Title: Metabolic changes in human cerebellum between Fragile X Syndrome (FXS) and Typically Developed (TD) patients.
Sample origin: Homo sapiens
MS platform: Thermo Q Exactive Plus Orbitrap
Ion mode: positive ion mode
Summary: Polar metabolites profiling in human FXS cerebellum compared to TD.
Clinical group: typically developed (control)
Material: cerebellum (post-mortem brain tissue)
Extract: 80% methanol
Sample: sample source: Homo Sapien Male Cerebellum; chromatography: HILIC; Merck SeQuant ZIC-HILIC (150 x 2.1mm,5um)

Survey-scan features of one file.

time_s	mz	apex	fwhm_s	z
132	364.233	1.2e5	13	-
132	366.248	1.2e5	10	-
132	290.196	1.0e5	15	-
132	410.274	9.4e4	12	-
132	308.206	8.8e4	9	-
132	95.086	8.6e4	20	-
132	115.076	8.3e4	12	-
132	292.212	7.4e4	9	-
132	278.196	7.3e4	9	-
132	141.091	6.9e4	19	-
132	181.122	6.5e4	19	-
132	155.107	6.3e4	16	-
132	336.201	6.1e4	16	-
132	342.248	5.6e4	6	-
132	416.300	5.3e4	15	-
132	278.160	5.2e4	7	-
132	318.191	5.1e4	16	-
132	200.165	4.6e4	22	-
132	290.160	3.7e4	9	-
132	306.227	3.6e4	9	-
132	350.254	3.3e4	13	-
132	438.298	3.2e4	7	-
132	227.164	2.9e4	10	-
134	336.238	1.7e5	10	-
134	97.065	1.4e5	12	-
134	216.196	7.5e4	7	-
134	372.259	7.4e4	9	-
134	324.201	6.7e4	7	-
134	281.196	6.4e4	9	-
134	274.201	5.4e4	13	-
134	99.044	4.7e4	15	-
134	304.212	4.4e4	20	-
134	215.128	4.3e4	13	-
134	150.091	3.6e4	10	-
134	111.044	3.4e4	151	-
134	310.222	3.1e4	6	-
134	332.331	3.1e4	12	-
134	91.095	2.9e4	20	-
135	237.170	6.6e4	7	-
135	272.258	5.8e4	12	-
135	246.170	4.5e4	25	-
135	286.165	4.2e4	6	-
135	311.206	3.5e4	6	-
135	198.113	2.7e4	18	-
135	290.269	2.5e4	10	-
135	838.783	2.4e4	9	-
136	328.233	9.3e4	9	-
136	279.137	8.9e4	7	-
136	198.185	4.7e4	10	-
136	294.227	4.1e4	23	-
136	182.154	2.8e4	6	-
136	909.864	2.4e4	7	-
138	289.248	2.4e5	7	-
138	186.149	1.6e5	10	-
138	267.180	1.1e5	7	-
138	305.153	9.0e4	6	-
138	432.280	7.6e4	9	-
138	183.102	6.6e4	23	-
138	358.243	6.0e4	6	-
138	736.926	4.1e4	9	2
138	476.306	3.7e4	7	-
138	122.097	2.7e4	12	-
139	193.144	9.8e4	7	-
139	314.217	7.8e4	6	-
139	203.139	3.4e4	6	-
139	166.123	3.0e4	15	-
139	128.954	2.7e4	10	-
139	110.060	2.7e4	9	-
139	380.337	2.6e4	6	-
141	343.295	1.8e5	10	1
141	223.154	1.4e5	7	-
141	388.254	1.3e5	7	-
141	156.138	9.3e4	10	-
141	218.175	7.1e4	6	-
141	456.296	4.1e4	9	-
141	82.946	3.9e4	6	-
141	202.144	3.3e4	22	-
141	152.107	3.2e4	23	-
141	160.133	2.9e4	10	-
141	108.081	2.5e4	70	-
142	344.228	2.2e5	7	-
142	212.164	1.8e5	7	-
142	230.175	1.4e5	7	-
142	172.133	8.8e4	28	-
142	253.164	7.9e4	6	-
142	275.233	6.4e4	6	-
142	432.295	4.5e4	9	-
142	515.413	3.7e4	12	-
144	184.060	3.3e5	7	-
144	263.142	2.8e5	7	-
144	300.202	2.6e5	6	-
144	216.069	1.8e5	7	-
144	218.085	1.7e5	7	-
144	274.111	1.4e5	7	-
144	156.042	1.3e5	9	-
144	283.175	1.3e5	6	-
144	206.025	1.1e5	10	-
144	478.301	8.4e4	6	-
144	204.069	7.7e4	7	-
144	342.239	6.2e4	7	-
144	200.128	5.2e4	23	-
144	271.165	4.1e4	6	-
144	316.175	3.7e4	35	-
144	221.074	3.3e4	59	-
144	258.170	3.0e4	22	-
144	168.102	2.4e4	25	-
144	774.446	2.2e4	10	-
145	919.492	3.5e5	7	2
145	402.233	3.3e5	6	-
145	239.139	2.7e5	12	1
145	238.107	2.6e5	7	-
145	446.260	2.1e5	4	-
145	126.091	1.7e5	10	-
145	158.118	1.7e5	9	-
145	275.160	1.5e5	6	-
145	256.175	1.4e5	6	-
145	275.142	1.3e5	6	-
145	328.223	1.3e5	6	-
145	176.074	1.3e5	6	-
145	209.138	1.2e5	6	-
145	120.081	1.1e5	6	-
145	651.353	1.0e5	6	-
145	318.181	9.9e4	6	-
145	216.159	8.7e4	6	-
145	261.144	8.0e4	6	-
145	283.165	8.0e4	7	-
145	198.149	8.0e4	6	-
145	302.207	6.9e4	6	-
145	548.540	6.3e4	9	-
145	288.191	6.2e4	9	-
145	227.128	5.0e4	12	-
145	204.087	4.9e4	12	-
145	206.083	4.6e4	13	-
145	192.160	4.5e4	12	-
145	385.244	4.5e4	6	-
145	73.026	4.0e4	7	-
145	163.123	4.0e4	9	-
145	180.102	3.9e4	29	-
145	133.086	3.8e4	10	-
145	121.029	3.5e4	7	-
145	138.055	3.5e4	10	-
145	151.087	3.5e4	23	-
145	232.154	2.8e4	7	-
147	292.103	3.2e5	9	1
147	249.127	2.9e5	12	1
147	204.123	2.0e5	6	-
147	308.207	1.9e5	7	-
147	358.207	1.6e5	7	-
147	245.138	1.3e5	6	-
147	140.107	1.2e5	10	-
147	933.507	1.1e5	9	2
147	243.134	9.2e4	10	-
147	909.485	7.4e4	6	1
147	368.229	6.8e4	7	-
147	245.149	6.6e4	9	-
147	246.145	6.0e4	6	-
147	937.020	5.7e4	9	-
147	948.328	4.9e4	6	-
147	166.086	4.8e4	42	-
147	134.064	4.8e4	57	-
147	288.217	4.2e4	6	-
147	81.070	2.7e4	18	-
147	278.248	2.7e4	16	-
148	185.128	3.0e5	13	-
148	295.165	9.1e4	22	-
148	212.085	8.6e4	70	-
148	286.201	6.4e4	12	-
148	156.102	4.7e4	38	-
148	212.149	3.6e4	9	-
148	154.086	3.5e4	100	-
148	240.181	3.4e4	10	-
148	218.139	2.4e4	31	-
150	174.149	1.5e5	15	-
150	215.978	1.0e5	10	-
150	267.174	8.5e4	23	-
150	212.104	6.2e4	59	-
150	237.123	5.2e4	22	-
150	126.128	4.3e4	91	-
150	113.112	3.4e4	34	-
150	116.962	3.3e4	15	-
150	225.135	2.8e4	6	-
150	141.983	2.8e4	47	-
150	168.113	2.5e4	19	-
150	110.097	2.1e4	21	-
151	217.155	2.8e5	50	1
151	333.169	2.7e5	95	1
151	212.087	1.0e5	32	-
151	124.087	5.0e4	53	-
151	140.071	3.8e4	16	-
151	227.176	3.5e4	29	-
153	129.102	2.9e5	184	-
153	89.108	2.9e5	12	-
153	156.150	2.7e5	6	-
153	169.170	1.4e5	6	-
153	133.134	1.0e5	6	-
153	183.149	8.3e4	9	-
153	134.118	6.5e4	7	-
153	153.139	5.3e4	10	-
153	300.195	4.4e4	10	-
153	128.144	4.0e4	120	-
